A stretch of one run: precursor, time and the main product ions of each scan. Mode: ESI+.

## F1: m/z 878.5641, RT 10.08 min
845.0712  1000, 844.5684  983, 845.5718  629, 846.0732  233, 846.5762  70
844.0643  23

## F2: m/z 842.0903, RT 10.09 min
621.4070  1000, 679.4479  943, 563.3656  860, 505.3268  852, 447.2842  829
389.2438  701, 117.0884  602, 186.1201  580, 226.9483  573, 737.4862  536
175.1305  489, 795.5311  414, 157.1006  412, 680.4505  356, 622.4090  336
796.5294  295, 99.0788  292, 738.4924  291, 506.3296  278, 157.1160  274
313.1907  260, 215.1422  244, 233.1680  205, 331.2082  200

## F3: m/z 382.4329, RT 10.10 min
382.4360  1000, 90.9758  51

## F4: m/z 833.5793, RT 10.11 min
830.0476  1000, 830.5504  611, 829.5469  282, 831.0496  268, 389.2436  101
563.3693  98, 505.3228  98, 117.0883  97, 447.2862  96, 737.4876  89
621.4053  89, 175.1294  83, 186.1210  81, 226.9458  80, 831.5435  76
679.4460  70, 680.4559  50, 157.1012  44, 795.5317  41, 622.4091  41
157.1202  37, 561.3521  37, 233.1684  35, 390.2487  35, 331.2029  34
313.1903  34, 448.2880  33, 506.3252  32, 564.3748  32, 99.0789  29
738.4949  28, 796.5369  28, 807.0466  26, 832.0504  25, 831.1814  24
81.0281  22

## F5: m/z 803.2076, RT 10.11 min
803.2106  1000, 226.9471  35, 799.8511  23, 801.5060  22, 745.1721  22
554.3694  21, 800.5192  20, 744.8320  20, 158.9606  20, 438.2796  18
496.3293  16, 745.5034  16, 467.3010  16, 800.1657  15, 799.5104  15
496.8191  15, 745.8387  15, 800.8552  14, 525.3452  14, 380.2418  12
554.8577  12, 801.5532  10, 795.5280  10, 583.8925  9, 380.7369  9
801.0314  9, 670.4487  8, 101.0546  8

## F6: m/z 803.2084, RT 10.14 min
803.2102  1000, 745.1721  31, 800.5250  27, 226.9474  26, 438.2811  23
409.2625  21, 800.1799  21, 799.8415  20, 525.3470  19, 496.3211  16
801.0444  16, 801.5187  14, 745.5134  14, 800.8438  12, 744.8344  12
467.3029  11, 409.7625  10, 795.5471  10, 554.3696  9, 496.8239  9
801.1918  9, 265.9520  9, 737.4875  8, 186.1218  8, 796.5387  8
232.9020  8, 583.3878  8, 467.8042  8, 746.1614  8, 90.9753  8

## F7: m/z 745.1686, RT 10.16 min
745.1692  1000, 409.2640  23, 226.9476  22, 742.5007  19, 438.2813  18
741.8211  14, 265.9582  14, 743.5014  14, 743.0027  13, 741.4930  13
743.4557  12, 496.8198  11, 525.8438  11, 380.7433  10, 725.8139  10
496.3179  10, 505.3213  10, 525.3469  9, 389.2445  9, 467.3058  9
380.2404  9, 742.1420  9, 725.4962  8, 117.0870  8, 698.1243  8
727.1464  7, 409.7606  7, 679.4518  7, 447.2791  7, 164.9214  7

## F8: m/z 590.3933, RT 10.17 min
590.3912  1000, 142.9354  41, 587.5404  25, 570.7138  19, 571.0467  17
588.5370  14, 389.2434  9, 588.4400  8, 505.3229  8, 587.8719  8
226.9467  6, 588.3685  6, 587.3782  6, 571.3809  6, 158.9600  5
447.2827  5, 496.3260  5

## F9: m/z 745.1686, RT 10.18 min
745.1688  1000, 742.4977  16, 438.2814  16, 409.2624  16, 467.3012  12
679.4442  11, 226.9476  10, 380.2437  10, 505.3297  9, 554.3614  9
743.5066  9, 265.9586  9, 389.2474  9, 737.4921  9, 447.2803  8
525.3424  8, 117.0890  8, 496.3264  8, 743.0070  8, 697.7917  7
525.8463  7, 186.1212  7, 725.4774  7, 741.8149  7

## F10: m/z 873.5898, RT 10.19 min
873.5908  1000, 844.5698  14, 845.0704  12, 871.5568  10, 563.3670  9
117.0871  8, 447.2859  8, 621.4068  7, 679.4473  7, 226.9487  7
593.2686  6, 389.2429  6, 505.3276  6, 853.5591  6, 157.1199  5

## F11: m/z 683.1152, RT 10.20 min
683.1148  1000, 366.1333  204, 365.1295  180, 337.0982  107, 338.1042  82
680.5822  76, 681.4607  51, 367.1323  44, 680.4441  42, 655.4579  40
679.4406  37, 158.9612  36, 226.9489  34, 216.9204  33, 680.7938  28
339.1072  26, 679.9469  24, 255.2010  21, 681.5759  20

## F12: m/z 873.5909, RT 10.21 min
873.5914  1000, 447.2848  10, 621.4106  7, 679.4526  7, 844.5636  6
117.0885  6, 871.5628  6, 505.3246  6, 226.9465  5, 389.2460  5
186.1214  5

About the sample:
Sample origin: Homo sapiens
Instrument: impact
Method: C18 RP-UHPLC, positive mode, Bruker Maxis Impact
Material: Stool
Project: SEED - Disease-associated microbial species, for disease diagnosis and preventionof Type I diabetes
